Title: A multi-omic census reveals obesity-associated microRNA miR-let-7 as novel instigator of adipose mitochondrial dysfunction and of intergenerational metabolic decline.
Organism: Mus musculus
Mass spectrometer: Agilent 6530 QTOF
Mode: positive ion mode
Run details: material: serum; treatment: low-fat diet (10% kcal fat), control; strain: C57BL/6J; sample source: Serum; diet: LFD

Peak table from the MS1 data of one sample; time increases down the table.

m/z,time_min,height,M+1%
105.043,0.87,2.3e3,-
116.071,0.87,1.3e3,-
132.003,0.88,9.3e2,-
446.889,0.88,3.7e3,-
1042.799,0.88,3.5e3,-
310.913,0.88,3.3e3,-
514.873,0.88,3.2e3,-
599.002,0.88,2.4e3,-
531.012,0.88,2.4e3,-
463.028,0.88,1.9e3,-
313.038,0.88,1.3e3,-
244.925,0.89,1.8e3,-
122.924,0.89,8.2e2,-
478.845,0.90,3.3e3,-
344.868,0.90,3.2e3,-
148.936,0.90,2.8e3,-
234.895,0.90,2.6e3,-
470.811,0.90,2.4e3,-
538.801,0.90,2.2e3,-
150.932,0.90,1.3e3,-
274.882,0.91,3.2e3,-
332.840,0.91,3.0e3,-
400.826,0.91,2.7e3,-
334.838,0.91,2.0e3,-
276.880,0.91,1.8e3,-
460.782,0.91,1.8e3,-
394.793,0.91,1.5e3,-
336.835,0.91,7.8e2,-
266.851,0.91,2.7e3,-
264.853,0.91,2.5e3,-
392.795,0.91,2.4e3,-
390.798,0.91,2.1e3,-
450.755,0.91,1.7e3,-
520.737,0.91,1.5e3,-
576.699,0.91,1.4e3,-
516.742,0.91,1.3e3,-
634.659,0.91,8.7e2,-
584.731,0.91,8.5e2,-
772.619,0.91,8.0e2,-
762.602,0.91,7.8e2,-
588.724,0.91,7.4e2,-
235.057,0.92,1.3e3,-
568.672,0.92,1.2e3,-
566.673,0.92,1.0e3,-
636.654,0.92,1.0e3,-
752.575,0.92,8.0e2,-
384.763,0.92,1.3e3,-
694.612,0.92,8.4e2,-
211.142,0.93,4.0e3,14
189.159,0.93,1.7e3,-
152.069,0.93,1.5e3,-
448.756,0.93,1.3e3,-
440.726,0.93,1.3e3,-
348.079,0.93,2.8e3,-
322.811,0.93,1.5e3,-
508.715,0.93,1.3e3,-
510.707,0.93,1.1e3,-
213.075,0.93,1.0e3,-
143.032,0.94,2.7e3,-
113.021,0.94,2.6e3,-
207.015,0.94,9.6e2,-
398.748,0.94,9.1e2,-
500.684,0.94,7.8e2,-
191.041,0.94,4.2e3,-
98.920,0.94,3.0e3,-
225.034,0.94,2.4e3,-
112.896,0.94,1.8e3,-
316.777,0.94,1.6e3,-
271.037,0.94,1.4e3,-
314.779,0.95,3.0e3,-
140.903,0.95,2.9e3,-
372.738,0.95,2.8e3,-
432.694,0.95,2.7e3,-
430.698,0.95,2.6e3,-
258.818,0.95,2.3e3,-
185.035,0.95,2.3e3,-
164.028,0.95,2.2e3,-
490.652,0.95,2.0e3,-
88.076,0.95,1.9e3,-
312.784,0.95,1.7e3,-
428.699,0.95,1.6e3,-
370.741,0.95,1.6e3,-
388.711,0.95,1.5e3,-
448.669,0.95,1.5e3,-
265.113,0.95,1.4e3,-
152.032,0.95,1.3e3,-
546.613,0.95,1.3e3,-
608.564,0.95,1.2e3,-
798.412,0.95,1.2e3,-
606.569,0.95,1.1e3,-
64.104,0.95,1.1e3,-
780.439,0.95,1.1e3,-
332.751,0.95,1.0e3,-
860.569,0.95,1.0e3,-
782.440,0.95,9.7e2,-
114.893,0.95,9.5e2,-
624.539,0.95,8.4e2,-
461.775,0.95,8.3e2,-
221.986,0.95,8.0e2,-
508.624,0.95,7.8e2,-
848.590,0.95,7.1e2,-
154.881,0.95,6.9e2,-
496.839,0.95,3.4e3,-
492.844,0.95,2.7e3,-
374.735,0.95,2.5e3,-
434.692,0.95,1.5e3,-
446.667,0.95,1.4e3,-
151.048,0.95,1.4e3,-
212.838,0.95,1.3e3,-
550.607,0.95,1.2e3,-
390.712,0.95,1.2e3,-
376.733,0.95,1.1e3,-
492.652,0.95,1.1e3,-
227.946,0.95,1.0e3,-
512.811,0.95,1.0e3,-
610.763,0.95,1.0e3,-
84.046,0.95,9.7e2,-
612.755,0.95,9.6e2,-
105.193,0.95,9.1e2,-
287.900,0.95,9.1e2,-
345.857,0.95,9.1e2,-
185.958,0.95,9.0e2,-
902.550,0.95,9.0e2,-
848.580,0.95,8.1e2,-
508.817,0.95,7.7e2,-
788.625,0.95,7.1e2,-
784.637,0.95,7.1e2,-
254.824,0.96,4.0e3,-
148.004,0.96,4.0e3,-
127.039,0.96,2.7e3,-
85.029,0.96,2.2e3,-
221.028,0.96,2.2e3,-
97.028,0.96,2.2e3,-
102.056,0.96,2.0e3,-
126.022,0.96,1.7e3,-
74.061,0.96,1.6e3,-
446.672,0.96,1.5e3,-
285.903,0.96,1.4e3,-
159.077,0.96,1.3e3,-
60.081,0.96,1.3e3,-
109.028,0.96,1.2e3,-
670.712,0.96,1.0e3,-
343.863,0.96,1.0e3,-
552.806,0.96,1.0e3,-
564.583,0.96,9.6e2,-
844.596,0.96,9.6e2,-
862.565,0.96,9.2e2,-
554.797,0.96,8.6e2,-
350.049,0.96,8.2e2,-
107.967,0.96,7.2e2,-
494.842,0.97,4.3e3,-
378.924,0.97,3.7e3,-
292.198,0.97,2.7e3,-
323.003,0.97,2.1e3,-
163.061,0.97,1.6e3,-
214.057,0.97,1.5e3,-
510.817,0.97,1.1e3,-
408.005,0.97,1.1e3,-
270.797,0.97,8.5e2,-
392.904,0.97,8.1e2,-
167.071,0.97,7.8e2,-
786.636,0.97,7.8e2,-
386.712,0.97,7.3e2,-
245.074,0.97,3.9e3,-
214.836,0.97,1.5e3,-
273.122,0.97,1.4e3,-
163.218,0.97,8.0e2,-
376.930,0.98,3.6e3,-
330.753,0.98,1.1e3,-
125.020,0.98,8.1e2,-
672.709,0.98,7.5e2,-
321.968,0.98,7.2e2,-
76.076,0.98,3.1e3,-
157.097,0.98,3.1e3,-
200.070,0.98,2.0e3,-
292.196,0.98,1.7e3,-
263.080,0.98,1.7e3,-
612.750,0.98,1.0e3,-
918.523,0.98,8.7e2,-
319.974,0.98,8.5e2,-
282.840,0.98,8.2e2,-
428.093,0.98,8.1e2,-
427.095,0.99,3.3e3,-
152.025,0.99,1.7e3,-
301.174,0.99,1.6e3,-
137.069,0.99,1.5e3,-
191.151,0.99,1.3e3,-
316.111,0.99,1.2e3,-
231.143,0.99,1.0e3,-
235.165,0.99,1.0e3,-
334.940,0.99,7.3e2,-
178.059,0.99,7.2e2,-
320.230,0.99,2.7e3,-
493.040,0.99,1.3e3,-
140.983,0.99,6.9e2,-
176.117,1.00,1.7e3,-
276.118,1.00,1.7e3,-
471.059,1.00,1.5e3,-
285.129,1.00,1.3e3,-
212.841,1.00,1.0e3,-
